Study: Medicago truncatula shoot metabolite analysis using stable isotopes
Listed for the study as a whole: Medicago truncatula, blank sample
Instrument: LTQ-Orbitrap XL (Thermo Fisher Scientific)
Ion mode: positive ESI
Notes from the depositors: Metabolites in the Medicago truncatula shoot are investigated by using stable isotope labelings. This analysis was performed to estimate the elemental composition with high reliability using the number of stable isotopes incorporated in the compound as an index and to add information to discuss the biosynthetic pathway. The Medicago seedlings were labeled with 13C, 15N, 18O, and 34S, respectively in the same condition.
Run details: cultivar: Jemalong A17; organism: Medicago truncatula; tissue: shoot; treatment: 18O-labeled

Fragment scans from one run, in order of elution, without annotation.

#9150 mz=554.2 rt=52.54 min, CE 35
> [323.0]=6
> [327.2]=10
> [349.2]=6
> [371.1]=52
> [402.9]=6
> [421.6]=15
> [492.5]=6
> [494.5]=10
> [508.9]=19
> [509.5]=17
> [518.9]=17
> [535.7]=36
> [536.6]=100
> [537.4]=42

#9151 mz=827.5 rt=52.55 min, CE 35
> [519.4]=100
> [549.4]=52

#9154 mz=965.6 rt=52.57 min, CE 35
> [519.5]=6
> [681.5]=100
> [682.5]=5
> [687.5]=37
> [803.6]=7

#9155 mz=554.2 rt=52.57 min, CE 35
> [315.1]=11
> [325.2]=19
> [327.3]=14
> [345.2]=11
> [355.1]=13
> [371.1]=100
> [381.3]=12
> [491.2]=10
> [493.3]=13
> [509.5]=25
> [518.8]=24
> [535.6]=68
> [536.6]=81
> [537.3]=52

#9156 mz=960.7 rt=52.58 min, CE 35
> [631.8]=42
> [646.3]=37
> [651.6]=53
> [664.6]=39
> [665.4]=41
> [667.6]=40
> [681.3]=100
> [683.5]=79
> [798.6]=41
> [881.5]=32
> [886.8]=42
> [901.2]=50
> [926.5]=34
> [942.4]=39

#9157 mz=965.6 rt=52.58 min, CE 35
> [519.4]=5
> [681.5]=100
> [682.4]=30
> [687.5]=35
> [688.4]=12
> [803.7]=8

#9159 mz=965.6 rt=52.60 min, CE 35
> [519.4]=8
> [681.4]=100
> [682.4]=29
> [687.5]=39
> [688.4]=12
> [803.6]=8

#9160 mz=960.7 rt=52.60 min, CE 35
> [647.7]=46
> [649.5]=37
> [663.6]=41
> [667.6]=49
> [668.5]=40
> [669.9]=36
> [681.4]=100
> [682.6]=35
> [683.5]=39
> [884.4]=41
> [899.5]=46
> [901.7]=56
> [941.7]=45
> [942.8]=93

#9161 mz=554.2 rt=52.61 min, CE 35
> [327.1]=11
> [345.4]=11
> [349.5]=11
> [355.0]=12
> [363.4]=11
> [371.0]=87
> [379.4]=11
> [507.5]=8
> [508.9]=18
> [509.6]=12
> [518.7]=15
> [535.5]=42
> [536.5]=100
> [537.4]=74

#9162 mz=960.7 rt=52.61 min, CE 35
> [650.7]=58
> [651.6]=24
> [667.7]=59
> [681.5]=100
> [682.7]=57
> [683.8]=40
> [743.5]=21
> [747.3]=24
> [860.7]=26
> [887.3]=30
> [901.4]=23
> [916.8]=24
> [942.6]=33
> [943.7]=52

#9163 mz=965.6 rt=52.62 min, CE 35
> [519.4]=6
> [681.5]=100
> [682.5]=32
> [687.5]=38
> [688.5]=13
> [803.7]=7

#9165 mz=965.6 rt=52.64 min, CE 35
> [519.4]=7
> [681.4]=100
> [682.4]=30
> [687.5]=37
> [688.5]=13
> [803.7]=7

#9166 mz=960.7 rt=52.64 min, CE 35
> [659.6]=31
> [667.6]=39
> [676.4]=25
> [681.5]=100
> [682.4]=32
> [683.3]=33
> [687.4]=23
> [703.9]=24
> [772.8]=26
> [885.7]=33
> [901.6]=43
> [914.1]=44
> [927.7]=23
> [941.4]=53

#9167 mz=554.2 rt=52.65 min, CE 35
> [307.4]=8
> [309.4]=8
> [355.1]=10
> [371.1]=73
> [463.3]=6
> [493.4]=10
> [494.7]=10
> [508.1]=8
> [508.9]=8
> [509.5]=12
> [518.4]=10
> [535.5]=43
> [536.6]=100
> [537.3]=97

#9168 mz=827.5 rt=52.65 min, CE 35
> [519.4]=69
> [549.4]=100
> [550.3]=5

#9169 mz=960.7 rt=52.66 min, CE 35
> [309.3]=32
> [651.4]=28
> [655.3]=34
> [665.4]=38
> [681.2]=96
> [683.6]=100
> [713.8]=30
> [771.3]=34
> [772.1]=28
> [799.7]=28
> [915.7]=28
> [926.1]=50
> [942.6]=46
> [943.8]=81

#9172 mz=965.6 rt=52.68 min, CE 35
> [519.4]=7
> [681.5]=100
> [682.4]=4
> [687.5]=41
> [803.7]=7

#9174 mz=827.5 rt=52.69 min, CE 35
> [519.4]=68
> [549.4]=100
> [550.3]=4

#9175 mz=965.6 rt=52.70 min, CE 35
> [519.4]=6
> [681.5]=100
> [682.4]=31
> [687.5]=35
> [688.5]=12
> [803.6]=7

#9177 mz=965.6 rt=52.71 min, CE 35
> [519.4]=9
> [681.5]=100
> [682.5]=33
> [683.5]=4
> [687.5]=41
> [688.5]=12
> [803.6]=7

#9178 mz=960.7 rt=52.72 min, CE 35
> [519.5]=37
> [601.5]=36
> [646.5]=32
> [651.6]=35
> [665.4]=59
> [675.5]=36
> [681.5]=100
> [682.5]=74
> [683.5]=82
> [695.7]=35
> [871.8]=33
> [899.8]=36
> [942.0]=75
> [942.9]=51

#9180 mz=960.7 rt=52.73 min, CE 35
> [341.2]=20
> [631.7]=20
> [665.7]=30
> [673.7]=22
> [681.5]=100
> [682.4]=39
> [683.6]=55
> [685.8]=24
> [715.0]=21
> [757.4]=22
> [900.8]=32
> [901.7]=53
> [942.6]=24
> [943.7]=51

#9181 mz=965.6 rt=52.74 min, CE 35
> [519.4]=7
> [681.4]=100
> [682.4]=33
> [687.5]=38
> [688.5]=14
> [803.7]=8

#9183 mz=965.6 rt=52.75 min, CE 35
> [519.4]=7
> [681.4]=100
> [682.5]=31
> [687.4]=41
> [688.5]=12
> [803.6]=8

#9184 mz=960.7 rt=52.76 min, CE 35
> [608.4]=34
> [647.5]=32
> [650.5]=43
> [667.5]=29
> [681.7]=100
> [682.5]=85
> [683.4]=40
> [733.6]=28
> [788.7]=24
> [860.2]=27
> [866.4]=29
> [942.1]=36
> [942.7]=34
> [943.7]=24

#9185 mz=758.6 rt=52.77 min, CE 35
> [496.6]=28
> [501.5]=24
> [502.6]=36
> [547.3]=25
> [557.4]=26
> [571.5]=38
> [600.5]=49
> [601.8]=28
> [697.3]=30
> [699.6]=49
> [723.1]=44
> [739.6]=100
> [740.6]=35
> [741.6]=30

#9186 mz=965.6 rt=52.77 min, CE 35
> [519.4]=7
> [681.4]=100
> [682.4]=40
> [687.5]=36
> [688.5]=15
> [803.6]=7
> [804.7]=5

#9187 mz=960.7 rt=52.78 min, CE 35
> [481.3]=45
> [620.0]=46
> [666.5]=56
> [679.6]=43
> [681.3]=100
> [682.5]=42
> [683.4]=42
> [729.5]=46
> [887.5]=45
> [901.6]=52
> [904.0]=47
> [917.7]=71
> [941.6]=71
> [943.8]=97

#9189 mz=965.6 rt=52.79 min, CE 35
> [519.4]=8
> [681.5]=100
> [682.4]=32
> [687.5]=39
> [688.5]=13
> [803.6]=8

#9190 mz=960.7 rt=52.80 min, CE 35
> [601.5]=26
> [663.4]=31
> [666.7]=36
> [676.1]=64
> [681.4]=100
> [682.5]=46
> [683.5]=45
> [814.9]=25
> [871.6]=26
> [872.9]=72
> [898.8]=25
> [900.8]=37
> [907.0]=30
> [942.3]=50

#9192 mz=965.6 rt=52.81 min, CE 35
> [519.4]=8
> [681.5]=100
> [682.5]=41
> [687.5]=36
> [688.5]=14
> [803.7]=8
> [804.8]=4

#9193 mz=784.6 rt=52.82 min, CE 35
> [261.3]=11
> [313.3]=52
> [335.4]=44
> [387.5]=11
> [493.3]=7
> [572.9]=9
> [573.6]=76
> [590.7]=15
> [591.3]=100
> [643.5]=48
> [713.6]=11
> [731.7]=7
> [749.5]=19
> [767.3]=26

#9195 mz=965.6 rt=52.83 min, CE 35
> [519.3]=7
> [681.4]=100
> [682.4]=30
> [683.5]=4
> [687.5]=39
> [688.5]=13
> [803.6]=8

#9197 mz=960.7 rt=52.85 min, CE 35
> [544.7]=24
> [619.5]=32
> [649.5]=22
> [665.9]=42
> [675.5]=37
> [676.6]=22
> [681.6]=57
> [682.7]=100
> [703.7]=25
> [797.1]=27
> [899.7]=42
> [901.6]=47
> [918.4]=24
> [942.8]=88

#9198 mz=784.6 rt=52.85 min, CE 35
> [261.2]=10
> [313.3]=48
> [335.4]=41
> [387.5]=7
> [511.4]=10
> [573.6]=63
> [590.8]=6
> [591.4]=100
> [621.7]=5
> [643.6]=34
> [731.3]=8
> [749.5]=21
> [766.6]=11
> [767.4]=22

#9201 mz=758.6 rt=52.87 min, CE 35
> [299.3]=39
> [335.3]=32
> [561.7]=26
> [577.4]=84
> [578.3]=100
> [597.5]=23
> [599.6]=44
> [697.9]=25
> [699.7]=24
> [722.5]=30
> [738.8]=27
> [739.5]=54
> [740.7]=42
> [741.6]=42

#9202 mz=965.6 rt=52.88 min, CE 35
> [519.5]=7
> [681.5]=100
> [682.4]=5
> [687.5]=38
> [803.6]=9

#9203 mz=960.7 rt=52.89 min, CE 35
> [405.4]=22
> [559.8]=26
> [667.1]=55
> [668.6]=20
> [675.5]=38
> [681.4]=100
> [682.5]=93
> [683.5]=48
> [798.7]=21
> [814.6]=36
> [899.9]=34
> [900.7]=46
> [941.5]=25
> [942.6]=30

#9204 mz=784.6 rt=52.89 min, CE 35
> [261.4]=9
> [313.5]=51
> [317.3]=6
> [335.4]=44
> [387.5]=7
> [511.3]=12
> [573.5]=79
> [591.4]=100
> [643.4]=39
> [713.7]=5
> [731.4]=12
> [749.4]=21
> [766.3]=10
> [767.1]=27

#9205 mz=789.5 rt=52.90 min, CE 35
> [489.5]=6
> [509.5]=8
> [511.4]=67
> [521.5]=6
> [533.4]=100
> [613.6]=19

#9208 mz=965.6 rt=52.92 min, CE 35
> [519.3]=6
> [681.4]=100
> [682.5]=5
> [687.5]=37
> [803.6]=10

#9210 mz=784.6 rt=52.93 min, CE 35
> [261.3]=22
> [313.4]=61
> [335.2]=41
> [387.4]=10
> [493.4]=12
> [511.3]=13
> [573.6]=73
> [590.8]=14
> [591.5]=100
> [643.6]=68
> [731.5]=14
> [749.5]=18
> [766.8]=21
> [767.5]=18

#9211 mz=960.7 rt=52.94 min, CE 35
> [585.7]=21
> [649.7]=30
> [663.3]=24
> [664.4]=20
> [681.5]=100
> [682.6]=73
> [683.4]=28
> [704.7]=25
> [798.9]=20
> [882.0]=26
> [914.3]=28
> [926.1]=21
> [942.0]=51
> [943.0]=36

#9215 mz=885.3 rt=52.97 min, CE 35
> [263.2]=29
> [297.1]=19
> [349.2]=38
> [383.2]=21
> [469.3]=39
> [537.2]=21
> [583.3]=15
> [605.5]=17
> [617.2]=8
> [771.3]=100
> [772.4]=29
> [817.4]=13
> [839.4]=36
> [840.5]=14

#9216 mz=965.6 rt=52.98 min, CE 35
> [519.4]=6
> [681.4]=100
> [682.4]=6
> [687.4]=37
> [803.6]=8

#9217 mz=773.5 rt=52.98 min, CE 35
> [495.4]=70
> [519.4]=100

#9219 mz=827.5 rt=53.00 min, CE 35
> [331.4]=12
> [519.4]=100
> [520.4]=23
> [549.4]=41
> [550.4]=13

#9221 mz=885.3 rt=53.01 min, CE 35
> [263.2]=16
> [297.2]=22
> [349.3]=37
> [383.3]=23
> [469.2]=34
> [537.4]=18
> [583.3]=17
> [605.4]=21
> [771.4]=100
> [772.5]=15
> [817.3]=8
> [839.4]=34
> [840.5]=14
> [867.7]=8

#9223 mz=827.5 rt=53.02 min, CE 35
> [331.3]=14
> [519.5]=100
> [520.4]=31
> [549.3]=42
> [550.3]=11
> [809.6]=4

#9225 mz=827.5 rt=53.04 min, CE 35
> [331.2]=14
> [519.4]=100
> [520.4]=22
> [549.3]=41
> [550.4]=10
> [809.6]=5

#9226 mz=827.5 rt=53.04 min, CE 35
> [331.3]=12
> [519.4]=100
> [520.4]=26
> [549.4]=40
> [550.4]=12
> [809.6]=6

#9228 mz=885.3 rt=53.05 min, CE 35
> [263.2]=27
> [297.2]=22
> [349.2]=42
> [383.3]=23
> [469.3]=27
> [537.1]=17
> [583.4]=15
> [605.3]=20
> [771.3]=100
> [772.4]=24
> [827.4]=13
> [839.4]=30
> [840.4]=14
> [867.7]=12

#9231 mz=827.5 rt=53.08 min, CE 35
> [331.4]=11
> [519.4]=100
> [520.4]=27
> [549.4]=50
> [550.4]=11
> [809.5]=8

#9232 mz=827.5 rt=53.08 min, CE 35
> [331.3]=12
> [519.4]=100
> [520.4]=33
> [549.4]=51
> [550.4]=18
> [809.6]=6
> [810.6]=4

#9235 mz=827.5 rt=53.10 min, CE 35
> [331.3]=17
> [332.3]=9
> [519.4]=84
> [520.4]=100
> [521.4]=44
> [549.4]=43
> [550.4]=62
> [551.4]=42
> [661.5]=5
> [662.5]=22
> [666.6]=5
> [770.2]=5
> [810.7]=16
> [811.6]=25

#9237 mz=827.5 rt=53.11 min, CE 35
> [331.2]=12
> [519.4]=100
> [520.4]=28
> [549.4]=69
> [550.4]=20
> [769.5]=4
> [809.6]=9
> [810.7]=5

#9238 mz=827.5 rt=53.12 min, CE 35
> [331.3]=14
> [519.4]=100
> [520.4]=29
> [549.4]=74
> [550.4]=24
> [809.6]=9
> [810.6]=4

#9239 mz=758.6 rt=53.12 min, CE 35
> [502.6]=21
> [571.4]=18
> [585.7]=16
> [597.8]=16
> [613.6]=17
> [658.0]=17
> [669.5]=28
> [695.6]=42
> [697.7]=43
> [698.8]=27
> [699.7]=23
> [712.0]=24
> [739.9]=100
> [740.9]=33

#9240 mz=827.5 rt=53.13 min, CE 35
> [331.3]=15
> [332.3]=8
> [519.4]=74
> [520.4]=100
> [521.5]=42
> [549.4]=52
> [550.4]=90
> [551.4]=47
> [661.4]=5
> [662.6]=14
> [702.3]=5
> [770.6]=5
> [810.6]=12
> [811.6]=21

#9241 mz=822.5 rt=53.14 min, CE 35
> [533.8]=23
> [549.7]=31
> [559.5]=20
> [565.5]=20
> [625.4]=100
> [656.7]=44
> [657.8]=66
> [703.7]=20
> [761.9]=24
> [778.1]=25
> [787.3]=45
> [803.2]=40
> [803.9]=23
> [804.7]=27
